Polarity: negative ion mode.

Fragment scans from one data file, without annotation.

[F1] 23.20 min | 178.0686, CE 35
135.0779 33
134.0743 999

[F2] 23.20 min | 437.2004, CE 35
370.2090 176
369.2054 999
358.2328 77
357.1651 22

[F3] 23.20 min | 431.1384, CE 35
416.1149 30
413.1816 45
374.0676 131
364.0858 47
363.2206 42
352.1841 116
351.1807 746
350.1686 176
349.1651 999
334.1417 63
320.1579 138
319.1546 866
317.1388 66
306.1788 88
305.1752 499
294.8849 27
290.1518 117
287.1284 32
276.1682 53
275.1647 287
274.1525 49
273.1491 290
261.1334 62
258.1256 33
243.1383 78
241.1229 115
187.0968 57
165.0551 28

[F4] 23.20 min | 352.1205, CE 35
272.1174 999

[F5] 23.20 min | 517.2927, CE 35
450.3016 224
449.2979 999

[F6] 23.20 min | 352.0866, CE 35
273.1098 26
273.0811 24
272.0751 999

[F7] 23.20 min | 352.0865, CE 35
273.0661 38
272.1006 999

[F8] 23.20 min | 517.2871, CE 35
450.2963 222
449.2925 999

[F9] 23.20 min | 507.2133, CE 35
450.2570 208
449.2538 999
331.1311 28

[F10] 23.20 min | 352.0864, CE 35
272.9835 75
272.1277 999

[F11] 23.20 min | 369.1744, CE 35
369.1737 56
351.2177 57
341.1647 94
339.1469 26
312.1716 80
311.2223 26
311.1682 569
300.9017 581
290.1755 28
289.1073 60
288.1603 21
242.9429 192
232.9143 268
218.9856 743
174.9554 52
168.9887 999
167.0313 29
164.9264 109
126.9040 103
118.9916 21

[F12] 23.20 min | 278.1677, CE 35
278.1674 822
235.1543 32
233.1746 24
233.1384 26
214.1995 340
212.1836 423
196.1872 32
184.1860 34
170.1690 99
155.1566 22
124.0169 999
106.9887 573
80.9706 56
79.9627 71
